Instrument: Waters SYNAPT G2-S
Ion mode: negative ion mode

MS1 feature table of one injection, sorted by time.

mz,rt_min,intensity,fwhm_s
309.868,1.56,4.6e2,4
154.973,1.56,3.0e2,33
357.839,1.56,2.9e2,8
170.871,1.56,2.2e2,11
391.787,1.56,1.9e2,7
406.820,1.56,1.5e2,9
356.832,1.57,6.1e2,14
210.948,1.57,4.9e2,20
308.857,1.57,4.4e2,14
337.862,1.57,3.7e2,20
521.768,1.57,3.1e2,13
161.925,1.57,3.0e2,27
421.842,1.57,2.8e2,17
322.884,1.57,2.4e2,15
335.861,1.57,2.0e2,9
190.889,1.57,1.8e2,12
566.776,1.59,2.2e2,17
188.949,1.61,4.2e2,4
205.934,1.61,3.6e2,32
455.793,1.61,3.1e2,6
83.024,1.61,3.0e2,17
550.802,1.61,2.8e2,6
248.899,1.61,2.5e2,7
341.864,1.61,1.8e2,14
499.789,1.61,1.7e2,10
338.864,1.63,4.7e2,9
453.823,1.63,3.6e2,10
500.785,1.63,2.9e2,13
309.854,1.63,2.8e2,5
494.790,1.63,2.5e2,9
227.894,1.63,2.0e2,12
534.809,1.63,1.8e2,12
178.949,1.63,1.8e2,16
332.858,1.63,1.7e2,10
376.849,1.63,1.2e2,8
162.893,1.64,5.1e2,35
342.816,1.64,3.5e2,32
144.943,1.64,3.5e2,18
488.769,1.64,2.6e2,10
482.794,1.64,2.3e2,23
173.872,1.64,2.1e2,20
186.928,1.64,2.0e2,10
285.908,1.66,5.0e2,29
316.869,1.66,2.5e2,8
354.857,1.66,2.2e2,15
313.815,1.66,1.8e2,5
217.860,1.68,5.0e2,8
180.899,1.68,4.9e2,22
455.787,1.68,3.5e2,22
469.779,1.68,2.4e2,7
369.860,1.68,2.0e2,9
237.904,1.68,2.0e2,12
209.929,1.68,1.7e2,6
340.843,1.69,4.3e2,8
197.893,1.69,2.5e2,14
346.890,1.69,1.8e2,13
289.886,1.72,3.8e2,15
182.897,1.72,1.8e2,8
204.993,1.74,2.8e2,11
196.942,1.74,2.3e2,19
379.819,1.74,2.2e2,26
344.864,1.74,2.1e2,12
188.933,1.76,5.1e2,10
168.889,1.76,3.7e2,31
278.856,1.76,3.3e2,6
134.987,1.77,7.3e2,13
278.903,1.77,5.8e2,8
295.905,1.77,4.4e2,10
303.862,1.77,4.1e2,8
424.788,1.77,2.2e2,8
188.949,1.79,3.4e2,28
335.867,1.79,3.3e2,9
357.837,1.79,3.2e2,6
375.839,1.79,2.8e2,8
333.894,1.79,2.6e2,7
189.931,1.79,2.3e2,8
498.799,1.79,2.0e2,9
363.890,1.79,1.7e2,12
342.825,1.81,3.6e2,9
233.948,1.81,3.5e2,7
334.879,1.81,3.2e2,16
322.890,1.81,2.5e2,10
492.765,1.81,2.3e2,9
147.891,1.81,2.2e2,6
350.835,1.81,2.0e2,7
308.858,1.83,5.8e2,8
158.979,1.83,3.5e2,7
523.778,1.83,3.2e2,8
456.759,1.83,2.2e2,10
336.894,1.83,2.2e2,14
160.892,1.84,4.2e2,32
237.928,1.84,3.0e2,23
215.867,1.84,2.8e2,25
373.850,1.84,1.7e2,10
304.910,1.86,4.2e2,14
340.857,1.86,3.7e2,5
229.875,1.86,2.0e2,16
433.873,1.86,1.7e2,12
187.929,1.86,1.6e2,6
183.913,1.88,2.3e2,36
